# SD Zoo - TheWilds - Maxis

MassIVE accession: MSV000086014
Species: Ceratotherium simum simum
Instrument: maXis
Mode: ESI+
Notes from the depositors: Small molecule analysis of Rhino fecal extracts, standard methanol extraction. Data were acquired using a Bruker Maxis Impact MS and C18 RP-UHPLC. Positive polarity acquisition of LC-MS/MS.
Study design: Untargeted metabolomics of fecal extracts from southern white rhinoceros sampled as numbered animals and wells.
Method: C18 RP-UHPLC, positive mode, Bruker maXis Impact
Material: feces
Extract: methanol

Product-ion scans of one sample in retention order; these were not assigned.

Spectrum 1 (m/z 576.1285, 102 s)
105.033 | 177; 174.024 | 205; 180.065 | 137; 192.033 | 205; 210.043 | 376; 218.014 | 377; 228.055 | 263; 236.023 | 564; 254.033 | 845; 272.043 | 284; 309.092 | 116; 327.101 | 263; 345.111 | 316; 353.079 | 114; 371.090 | 149; 397.072 | 571; 415.081 | 1000; 416.085 | 243

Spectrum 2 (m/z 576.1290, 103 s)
105.033 | 233; 174.023 | 178; 180.066 | 190; 192.034 | 319; 210.044 | 372; 218.013 | 459; 228.054 | 321; 236.024 | 608; 254.034 | 1000; 255.037 | 110; 272.045 | 362; 327.102 | 337; 345.113 | 309; 371.092 | 116; 397.071 | 596; 398.072 | 148; 415.081 | 864; 416.083 | 249

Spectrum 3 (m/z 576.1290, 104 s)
105.033 | 175; 174.023 | 161; 180.065 | 143; 192.034 | 222; 210.044 | 284; 218.013 | 348; 228.054 | 218; 236.024 | 544; 254.033 | 1000; 272.044 | 307; 309.091 | 81; 327.102 | 265; 345.112 | 245; 371.091 | 107; 397.071 | 477; 398.073 | 111; 415.081 | 751; 416.086 | 179

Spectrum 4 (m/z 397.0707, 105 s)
105.033 | 119; 144.080 | 91; 174.022 | 528; 175.026 | 88; 180.065 | 35; 192.033 | 801; 193.036 | 102; 210.043 | 1000; 211.046 | 101; 218.012 | 357; 219.022 | 50; 228.055 | 698; 229.057 | 77; 236.023 | 501; 254.033 | 595; 255.037 | 50; 272.044 | 157; 327.101 | 57

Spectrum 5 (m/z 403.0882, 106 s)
95.051 | 54; 105.034 | 1000; 106.038 | 130; 134.060 | 156; 162.055 | 58; 196.027 | 85; 198.053 | 86; 223.094 | 207; 224.029 | 681; 225.070 | 74; 225.107 | 57; 254.035 | 90; 295.101 | 475; 300.081 | 203; 326.061 | 82; 339.095 | 215; 344.070 | 64; 383.082 | 147

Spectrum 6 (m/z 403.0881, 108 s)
105.034 | 1000; 106.038 | 124; 134.061 | 80; 162.056 | 113; 196.028 | 66; 198.052 | 101; 223.091 | 120; 224.030 | 723; 225.037 | 90; 225.113 | 100; 242.042 | 69; 295.103 | 531; 296.108 | 138; 300.082 | 169; 301.084 | 112; 339.094 | 161; 344.070 | 119; 383.085 | 157

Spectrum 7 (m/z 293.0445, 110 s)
105.032 | 126; 162.053 | 92; 174.023 | 483; 175.026 | 78; 178.017 | 59; 180.035 | 114; 180.063 | 97; 183.028 | 73; 192.034 | 761; 193.037 | 70; 206.037 | 61; 210.044 | 1000; 210.921 | 60; 218.013 | 134; 228.054 | 482; 236.026 | 188; 254.033 | 367; 291.122 | 80

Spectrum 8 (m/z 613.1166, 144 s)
194.081 | 78; 206.049 | 204; 216.063 | 307; 224.057 | 73; 232.029 | 480; 232.985 | 72; 250.039 | 624; 268.050 | 1000; 269.053 | 131; 286.059 | 453; 287.064 | 89; 337.120 | 86; 355.132 | 166; 381.111 | 80; 420.042 | 142; 425.101 | 704; 426.110 | 135; 438.052 | 170

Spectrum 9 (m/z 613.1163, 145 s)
188.039 | 74; 206.049 | 139; 216.063 | 373; 224.060 | 122; 232.028 | 427; 250.038 | 599; 268.049 | 1000; 269.054 | 92; 286.058 | 470; 287.062 | 56; 307.063 | 77; 355.132 | 162; 381.113 | 65; 420.043 | 127; 425.102 | 635; 426.107 | 118; 438.050 | 170; 481.061 | 56

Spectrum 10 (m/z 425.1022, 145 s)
128.974 | 241; 146.983 | 152; 153.029 | 142; 188.038 | 480; 194.081 | 154; 206.049 | 848; 212.065 | 201; 224.060 | 768; 232.028 | 518; 232.986 | 331; 250.040 | 512; 251.043 | 103; 268.048 | 1000; 269.052 | 146; 286.060 | 312; 355.131 | 227; 356.141 | 134; 425.103 | 193

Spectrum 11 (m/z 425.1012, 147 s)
128.971 | 169; 146.983 | 133; 153.026 | 113; 188.039 | 364; 189.041 | 114; 206.049 | 1000; 207.053 | 152; 212.067 | 144; 224.058 | 710; 232.029 | 703; 232.985 | 555; 233.090 | 140; 250.038 | 721; 268.049 | 790; 269.050 | 119; 286.060 | 114; 355.136 | 235; 425.098 | 171

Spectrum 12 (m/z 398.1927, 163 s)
110.070 | 66; 130.088 | 46; 156.083 | 33; 167.018 | 37; 288.171 | 37; 316.167 | 162; 317.159 | 39; 319.163 | 44; 325.172 | 40; 334.178 | 276; 335.179 | 78; 337.172 | 59; 352.188 | 1000; 353.193 | 124; 354.193 | 49; 355.151 | 33; 380.185 | 37; 398.192 | 512

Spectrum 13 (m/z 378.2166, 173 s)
128.963 | 113; 130.064 | 75; 132.045 | 65; 134.060 | 68; 136.062 | 202; 138.093 | 57; 141.018 | 55; 144.959 | 68; 162.079 | 101; 175.084 | 55; 211.086 | 51; 217.095 | 49; 221.967 | 49; 264.098 | 50; 296.116 | 53; 314.197 | 52; 376.201 | 714; 378.214 | 1000

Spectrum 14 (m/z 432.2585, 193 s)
81.034 | 54; 85.065 | 43; 110.070 | 45; 133.065 | 64; 146.096 | 58; 163.040 | 70; 191.140 | 50; 198.113 | 53; 203.116 | 51; 206.078 | 48; 255.066 | 50; 265.100 | 55; 286.201 | 124; 367.234 | 74; 396.238 | 119; 397.247 | 45; 414.247 | 123; 432.260 | 1000

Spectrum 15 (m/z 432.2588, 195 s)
117.068 | 65; 130.087 | 85; 147.046 | 75; 180.103 | 64; 198.111 | 94; 208.098 | 59; 266.180 | 67; 281.076 | 62; 286.197 | 99; 287.206 | 59; 336.209 | 75; 366.229 | 57; 396.241 | 106; 397.243 | 64; 414.252 | 342; 415.256 | 129; 430.248 | 113; 432.259 | 1000

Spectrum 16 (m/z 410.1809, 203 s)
110.072 | 45; 113.024 | 25; 145.088 | 29; 164.072 | 21; 172.075 | 48; 173.084 | 104; 174.087 | 21; 175.100 | 39; 186.091 | 44; 187.095 | 35; 188.070 | 26; 188.106 | 46; 201.116 | 949; 202.118 | 126; 216.138 | 1000; 217.142 | 178; 222.148 | 25; 234.149 | 24

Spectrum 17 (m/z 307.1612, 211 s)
105.070 | 36; 107.049 | 90; 121.027 | 78; 138.091 | 129; 145.067 | 63; 145.101 | 37; 159.083 | 37; 164.072 | 109; 165.070 | 45; 166.084 | 44; 209.095 | 43; 211.077 | 46; 219.080 | 154; 231.083 | 38; 237.090 | 86; 247.076 | 1000; 265.085 | 102; 290.214 | 45

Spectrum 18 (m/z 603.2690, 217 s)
227.059 | 200; 245.071 | 373; 246.073 | 28; 263.080 | 568; 264.085 | 67; 281.090 | 48; 415.164 | 1000; 416.168 | 202; 417.168 | 24; 433.178 | 59

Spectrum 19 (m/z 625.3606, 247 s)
393.972 | 24; 413.976 | 24; 455.989 | 27; 468.249 | 40; 475.995 | 28; 477.990 | 39; 540.007 | 123; 541.009 | 24; 558.016 | 38; 593.333 | 32; 622.029 | 1000; 623.032 | 248

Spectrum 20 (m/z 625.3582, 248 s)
344.171 | 20; 393.973 | 30; 468.250 | 35; 475.995 | 27; 477.990 | 43; 540.007 | 113; 541.008 | 22; 558.017 | 41; 593.332 | 24; 622.029 | 1000; 623.032 | 245

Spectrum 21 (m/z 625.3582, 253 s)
393.970 | 33; 413.976 | 21; 455.989 | 23; 468.248 | 40; 475.993 | 28; 477.990 | 45; 540.006 | 124; 541.010 | 23; 558.018 | 38; 593.332 | 21; 622.030 | 1000; 623.033 | 235

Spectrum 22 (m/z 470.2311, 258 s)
123.043 | 49; 130.088 | 50; 138.050 | 42; 140.067 | 43; 145.100 | 49; 157.100 | 43; 158.117 | 162; 159.120 | 76; 162.075 | 46; 175.155 | 49; 180.103 | 62; 187.115 | 61; 206.082 | 52; 317.151 | 63; 343.081 | 44; 345.145 | 1000; 346.149 | 277; 468.284 | 44

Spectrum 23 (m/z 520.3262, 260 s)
93.069 | 50; 111.084 | 49; 123.041 | 54; 130.083 | 64; 150.069 | 57; 156.077 | 51; 163.107 | 64; 189.065 | 55; 209.080 | 54; 239.147 | 54; 267.087 | 49; 295.060 | 62; 343.087 | 76; 409.149 | 51; 517.257 | 65; 517.305 | 87; 518.272 | 102; 520.327 | 1000

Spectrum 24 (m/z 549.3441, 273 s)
123.042 | 48; 137.058 | 55; 206.045 | 26; 221.097 | 26; 263.121 | 29; 267.115 | 25; 271.111 | 26; 299.176 | 490; 300.183 | 1000; 301.190 | 160; 302.181 | 36; 309.089 | 26; 424.259 | 129; 425.264 | 205; 426.269 | 43; 546.357 | 26; 547.349 | 73; 549.345 | 376

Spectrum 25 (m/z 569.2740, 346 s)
121.105 | 40; 123.043 | 51; 137.058 | 60; 155.105 | 54; 181.081 | 46; 193.087 | 39; 195.103 | 54; 209.072 | 37; 223.099 | 40; 237.108 | 48; 251.123 | 63; 253.108 | 38; 253.137 | 56; 365.157 | 39; 513.295 | 44; 555.303 | 43; 567.263 | 86; 569.275 | 1000

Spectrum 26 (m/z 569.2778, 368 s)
123.042 | 182; 193.081 | 57; 197.075 | 52; 209.076 | 61; 237.107 | 97; 251.122 | 52; 293.137 | 77; 323.145 | 61; 388.166 | 56; 390.140 | 99; 432.153 | 69; 433.150 | 64; 497.294 | 77; 511.262 | 54; 524.239 | 52; 567.268 | 60; 567.302 | 87; 569.279 | 1000

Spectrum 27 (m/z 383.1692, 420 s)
107.085 | 591; 109.101 | 692; 119.085 | 709; 121.062 | 574; 121.101 | 781; 123.039 | 1000; 135.079 | 540; 137.059 | 464; 147.117 | 903; 149.133 | 570; 159.118 | 435; 161.133 | 667; 179.065 | 511; 215.180 | 743; 237.114 | 498; 255.122 | 523; 275.231 | 532; 289.257 | 485

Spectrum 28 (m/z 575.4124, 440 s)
123.040 | 79; 137.061 | 32; 181.084 | 53; 192.103 | 24; 197.072 | 38; 273.107 | 25; 575.414 | 1000

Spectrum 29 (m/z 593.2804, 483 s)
123.041 | 132; 137.058 | 106; 179.067 | 55; 181.085 | 79; 193.082 | 87; 195.096 | 68; 197.077 | 102; 205.124 | 51; 209.079 | 74; 221.082 | 56; 253.132 | 61; 269.135 | 63; 293.133 | 58; 295.154 | 70; 325.128 | 59; 533.255 | 223; 534.255 | 75; 593.276 | 1000

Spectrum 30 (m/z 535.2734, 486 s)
123.039 | 92; 123.082 | 61; 137.056 | 77; 175.037 | 51; 179.102 | 62; 197.079 | 112; 209.077 | 69; 223.089 | 49; 237.110 | 86; 255.116 | 73; 259.124 | 49; 265.141 | 51; 292.127 | 56; 309.162 | 68; 361.199 | 56; 463.293 | 79; 476.258 | 63; 535.270 | 1000
